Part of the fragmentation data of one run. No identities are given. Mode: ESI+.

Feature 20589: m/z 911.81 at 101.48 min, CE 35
373.26[76]
439.48[62]
508.22[47]
625.58[159]
679.66[752]
691.20[90]
691.83[999]

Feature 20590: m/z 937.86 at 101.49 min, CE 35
362.72[66]
417.24[999]
430.94[942]
432.81[91]
435.32[485]
449.05[708]
472.21[53]
525.59[150]
527.67[91]
534.67[150]
593.29[169]
620.73[99]
629.33[119]
637.72[96]
677.81[205]
685.60[288]
755.37[349]
771.64[432]
816.34[80]
901.31[186]
919.31[462]

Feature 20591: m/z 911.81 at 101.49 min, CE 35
269.19[57]
373.34[72]
439.40[70]
625.71[103]
626.71[75]
654.04[164]
679.77[999]
680.67[671]
691.73[945]
692.86[648]

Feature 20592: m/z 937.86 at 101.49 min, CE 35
387.37[89]
388.20[51]
417.21[999]
418.30[331]
431.12[407]
432.17[119]
435.15[51]
445.61[68]
448.24[159]
450.12[130]
459.25[142]
472.41[89]
586.56[53]
657.50[40]
664.18[47]
670.23[79]
685.21[60]
686.01[100]
686.95[148]
748.27[48]
785.05[65]
920.60[124]
921.56[133]

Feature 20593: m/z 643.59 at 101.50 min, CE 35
209.42[48]
245.30[77]
263.37[101]
269.16[82]
308.42[59]
309.45[127]
335.28[58]
339.02[207]
353.54[111]
361.43[71]
379.62[44]
387.31[94]
388.27[168]
407.54[81]
423.40[200]
431.07[85]
463.36[82]
527.14[205]
531.57[155]
555.54[45]
569.38[87]
596.73[96]
608.56[48]
625.47[999]

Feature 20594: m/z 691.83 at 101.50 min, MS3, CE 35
287.36[44]
371.18[342]
371.79[50]
388.89[79]
439.54[999]
440.51[86]
597.67[146]

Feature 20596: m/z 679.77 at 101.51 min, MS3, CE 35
217.15[273]
327.94[748]
353.52[681]
371.28[999]
372.56[907]
427.39[237]
428.80[694]

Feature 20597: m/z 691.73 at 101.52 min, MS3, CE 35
244.64[52]
290.16[53]
300.93[58]
315.10[48]
369.33[46]
371.14[251]
372.14[51]
373.34[49]
389.13[75]
439.46[999]
440.34[199]
602.15[53]

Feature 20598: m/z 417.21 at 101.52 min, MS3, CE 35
148.82[147]
164.92[999]
179.04[87]
205.06[194]
205.86[280]
220.91[63]
232.87[217]
234.74[370]
246.93[119]
269.43[169]
277.17[102]
346.74[314]

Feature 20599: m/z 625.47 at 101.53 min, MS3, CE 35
307.37[270]
372.22[97]
459.19[63]
489.30[93]
561.32[137]
569.27[529]
607.60[137]
608.67[999]

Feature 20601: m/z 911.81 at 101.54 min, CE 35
371.64[68]
373.31[124]
390.88[40]
439.58[56]
625.41[177]
642.77[48]
653.64[56]
679.76[999]
681.03[47]
691.75[721]

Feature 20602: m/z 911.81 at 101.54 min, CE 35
373.29[84]
439.35[69]
440.49[42]
625.52[251]
626.54[122]
679.70[999]
680.77[699]
691.69[712]
692.73[432]
894.49[42]

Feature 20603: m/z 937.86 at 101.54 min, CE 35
417.17[999]
418.33[971]
419.95[90]
429.65[61]
431.12[359]
432.30[302]
433.71[52]
448.48[55]
449.80[86]
451.25[73]
585.71[60]
609.36[54]
625.70[92]
633.63[46]
669.40[389]
685.56[285]
686.38[159]
709.64[79]
724.41[106]
806.16[141]
866.88[50]
868.35[62]
902.37[104]
908.39[73]
920.89[221]

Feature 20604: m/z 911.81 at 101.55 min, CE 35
252.53[41]
269.54[59]
270.39[69]
373.44[68]
374.30[55]
375.52[63]
428.62[52]
440.63[56]
627.54[73]
645.27[98]
654.93[160]
679.74[439]
680.83[999]
681.90[444]
691.68[153]
692.82[699]
693.80[290]
721.66[57]
894.98[59]

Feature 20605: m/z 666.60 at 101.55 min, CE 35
282.96[186]
308.25[390]
313.28[84]
331.18[159]
337.26[85]
343.46[284]
363.41[108]
367.36[109]
375.21[111]
384.54[81]
403.58[200]
405.03[100]
405.87[138]
415.46[74]
417.54[125]
419.21[163]
439.13[128]
451.38[146]
452.89[160]
469.55[157]
470.79[84]
487.22[147]
493.25[129]
498.43[83]
578.54[77]
581.83[131]
597.49[278]
604.22[120]
612.49[144]
624.80[146]
631.47[117]
636.42[404]
639.45[345]
648.78[407]
649.49[999]
650.51[97]

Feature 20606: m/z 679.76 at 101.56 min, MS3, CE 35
213.28[999]
327.38[241]
371.64[205]
427.32[190]

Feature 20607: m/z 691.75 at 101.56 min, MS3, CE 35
198.68[55]
203.34[42]
228.94[64]
346.86[88]
371.30[181]
439.42[999]

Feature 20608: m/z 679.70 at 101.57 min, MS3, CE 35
301.21[389]
369.41[238]
370.42[999]
538.75[827]
652.50[203]

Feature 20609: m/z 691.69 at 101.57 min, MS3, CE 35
256.59[69]
339.89[60]
371.19[683]
373.36[51]
389.49[154]
439.50[999]
440.22[149]
625.08[104]

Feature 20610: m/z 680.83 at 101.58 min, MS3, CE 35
215.90[559]
578.46[999]

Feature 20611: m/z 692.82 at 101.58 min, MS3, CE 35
281.31[122]
372.53[220]
400.49[200]
439.55[105]
440.55[999]
441.55[179]

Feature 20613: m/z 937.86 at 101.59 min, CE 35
333.53[53]
365.32[63]
375.16[72]
415.14[270]
417.10[999]
418.09[256]
430.62[60]
431.31[334]
432.37[212]
435.29[71]
472.95[52]
625.43[45]
626.65[129]
669.42[83]
685.62[139]
686.92[92]
772.31[98]
780.14[117]
920.93[202]

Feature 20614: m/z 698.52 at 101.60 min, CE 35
228.24[126]
269.09[99]
293.37[138]
310.52[150]
312.48[113]
335.30[132]
351.53[103]
441.28[418]
443.05[106]
459.20[266]
491.47[330]
505.44[113]
507.43[127]
533.15[96]
534.65[148]
544.43[143]
545.71[290]
550.71[103]
553.43[141]
563.46[392]
565.66[95]
570.23[137]
573.67[135]
592.48[97]
609.80[139]
611.13[119]
612.73[230]
617.25[127]
623.25[93]
626.52[208]
627.62[462]
630.48[136]
644.18[157]
645.46[999]
663.50[278]
680.49[499]

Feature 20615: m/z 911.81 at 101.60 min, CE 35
371.23[43]
372.57[41]
373.30[130]
625.44[197]
626.56[82]
654.56[47]
679.69[999]
680.78[536]
681.83[51]
691.65[824]
692.73[642]
722.57[56]
747.66[71]
893.97[80]

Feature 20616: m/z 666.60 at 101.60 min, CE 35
236.08[137]
305.53[92]
309.28[51]
316.86[57]
384.18[63]
385.50[48]
389.47[145]
403.42[51]
415.13[72]
450.37[44]
467.01[60]
469.32[68]
476.52[48]
496.43[55]
517.79[60]
559.48[50]
569.41[85]
577.53[41]
593.08[72]
596.56[130]
599.38[46]
600.33[104]
606.43[151]
609.17[93]
609.95[101]
617.93[47]
621.14[72]
635.51[41]
639.66[94]
643.39[72]
648.79[445]
649.73[999]
650.63[211]

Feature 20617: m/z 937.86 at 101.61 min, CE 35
373.48[89]
413.37[208]
417.12[905]
418.03[925]
418.73[999]
419.46[107]
431.93[567]
433.10[152]
435.47[653]
459.86[201]
483.76[277]
491.29[297]
511.43[354]
574.49[363]
613.36[134]
630.31[294]
645.56[206]
653.51[341]
669.59[190]
670.82[154]
685.27[324]
686.71[90]
687.60[855]
707.78[311]
720.06[226]
767.87[149]
781.53[270]
812.37[149]
858.76[172]
883.77[314]
901.47[159]
903.52[314]
909.84[99]
912.99[286]
921.67[472]
923.93[93]

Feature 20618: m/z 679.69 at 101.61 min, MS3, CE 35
248.02[365]
427.52[820]
439.48[999]

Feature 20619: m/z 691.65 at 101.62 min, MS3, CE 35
371.10[206]
439.56[999]
652.69[65]

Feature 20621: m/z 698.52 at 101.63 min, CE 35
222.41[117]
251.47[102]
256.10[90]
329.36[87]
335.42[162]
347.30[68]
349.41[71]
351.26[97]
385.32[287]
425.30[150]
429.91[113]
441.34[69]
461.67[93]
505.62[115]
511.49[66]
523.72[156]
527.42[191]
531.34[91]
545.85[86]
563.46[221]
579.46[103]
590.62[74]
595.62[133]
599.66[120]
609.51[76]
612.52[78]
613.58[120]
626.62[157]
627.58[326]
631.48[491]
645.51[999]
649.43[137]
663.43[317]
679.68[112]
680.69[325]
681.56[223]

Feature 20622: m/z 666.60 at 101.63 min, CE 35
245.15[66]
278.96[43]
284.18[64]
310.13[50]
321.34[41]
340.30[48]
345.53[73]
363.07[60]
365.25[93]
384.62[53]
389.20[115]
406.35[113]
415.97[45]
466.39[44]
489.66[70]
492.86[124]
545.63[45]
554.45[53]
595.48[50]
614.54[63]
622.31[162]
631.47[114]
640.19[117]
648.48[325]
649.70[999]

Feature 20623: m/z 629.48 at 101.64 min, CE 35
503.49[44]
515.53[127]
519.07[46]
529.45[82]
593.61[161]
611.44[999]

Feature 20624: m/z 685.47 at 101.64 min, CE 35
255.29[76]
333.40[845]
334.14[109]
335.40[321]
337.51[82]
351.40[223]
369.01[66]
375.36[252]
377.36[69]
389.45[650]
390.56[59]
391.35[312]
406.62[103]
455.61[81]
473.46[94]
501.50[198]
545.69[191]
560.38[124]
573.45[230]
575.51[92]
579.99[63]
585.64[168]
586.96[87]
587.73[158]
593.58[99]
599.51[999]
603.50[218]
613.55[261]
615.46[293]
616.55[161]
627.58[145]
641.78[166]
649.78[251]
666.61[365]
667.63[743]
668.63[81]

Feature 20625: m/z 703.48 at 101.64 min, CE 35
283.44[336]
332.32[159]
335.37[600]
351.38[698]
353.52[133]
367.40[375]
391.43[315]
407.18[454]
409.40[216]
423.31[334]
499.45[130]
502.99[109]
531.53[96]
549.64[106]
557.52[104]
559.51[273]
563.57[229]
571.07[97]
573.23[212]
575.44[115]
576.55[326]
585.58[100]
589.39[619]
591.54[141]
592.85[107]
597.42[105]
603.61[887]
616.43[183]
641.35[127]
647.66[345]
650.93[185]
667.43[245]
684.68[239]
685.45[999]
686.24[396]
687.00[114]

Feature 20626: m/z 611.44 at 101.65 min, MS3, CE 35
213.35[118]
277.14[405]
289.31[208]
301.38[353]
337.31[319]
365.41[232]
367.25[298]
369.62[245]
373.43[151]
391.45[335]
409.70[104]
421.54[479]
437.26[171]
439.35[522]
441.38[99]
443.34[194]
449.51[378]
453.66[298]
459.79[137]
471.46[167]
477.58[181]
487.73[238]
501.47[146]
509.64[204]
513.67[201]
519.07[195]
519.71[999]
537.56[418]
541.67[104]
554.94[410]
555.57[403]
557.11[151]
567.71[174]
575.59[555]
583.92[149]
593.20[796]

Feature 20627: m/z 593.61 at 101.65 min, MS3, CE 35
190.95[999]
353.48[779]
363.49[448]
365.40[493]
367.71[824]
375.28[173]
403.29[325]
409.41[286]
495.31[299]
501.31[93]
519.54[291]
557.82[172]
578.43[169]

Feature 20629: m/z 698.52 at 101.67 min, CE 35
254.87[116]
277.14[116]
283.40[84]
335.42[77]
349.26[88]
369.36[106]
385.39[133]
433.54[134]
441.43[138]
442.52[96]
491.40[104]
505.54[139]
513.77[85]
519.48[90]
523.52[189]
527.28[92]
536.06[92]
545.58[614]
547.47[187]
552.77[88]
563.46[263]
581.50[92]
609.36[159]
612.48[177]
613.47[472]
627.62[501]
630.46[656]
631.44[276]
644.87[230]
645.56[999]
649.50[82]
663.15[435]
664.14[99]
679.78[397]
680.85[208]
681.50[396]

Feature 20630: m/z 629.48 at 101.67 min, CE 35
513.56[58]
515.59[129]
519.61[60]
537.38[54]
555.59[44]
593.48[77]
611.47[999]

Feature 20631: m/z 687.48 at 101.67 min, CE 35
303.41[55]
318.98[46]
328.11[47]
332.79[74]
333.42[50]
335.23[827]
353.51[53]
357.04[126]
375.22[86]
379.41[53]
391.36[999]
393.51[70]
405.40[102]
406.44[82]
431.51[218]
513.83[56]
546.58[41]
568.25[89]
589.74[57]
599.13[68]
604.26[72]
611.49[141]
615.71[88]
629.56[63]
668.56[162]
669.45[823]
670.55[156]

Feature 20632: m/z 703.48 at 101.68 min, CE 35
279.21[148]
310.27[120]
335.37[999]
349.21[130]
351.38[117]
353.38[141]
367.31[912]
389.18[112]
391.31[351]
393.39[122]
406.38[101]
407.33[335]
409.55[269]
423.16[137]
438.44[190]
457.61[116]
463.09[126]
477.42[102]
503.23[150]
525.35[146]
559.21[117]
561.45[262]
563.55[609]
572.78[99]
575.38[116]
576.45[414]
577.41[203]
589.58[269]
591.43[356]
603.62[510]
604.64[107]
617.65[110]
647.62[141]
653.65[101]
684.53[141]
685.71[826]

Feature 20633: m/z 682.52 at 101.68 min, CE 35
215.17[63]
229.07[71]
284.61[136]
301.05[120]
313.20[146]
324.60[109]
331.30[131]
349.33[175]
368.36[101]
369.28[90]
372.34[113]
373.41[148]
387.30[220]
389.45[697]
419.55[261]
430.46[362]
435.41[140]
453.20[152]
501.36[171]
507.46[77]
515.75[104]
532.29[173]
537.47[93]
545.23[184]
554.34[223]
563.27[64]
597.61[319]
615.64[117]
618.39[63]
622.72[229]
629.55[265]
632.60[161]
636.52[82]
646.87[64]
664.64[999]
665.73[304]

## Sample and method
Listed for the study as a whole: food metagenome, blank sample
Mass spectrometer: LTQ-FT (Thermo Fisher Scientific)
This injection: organism: food metagenome; food: Pork hum
Project: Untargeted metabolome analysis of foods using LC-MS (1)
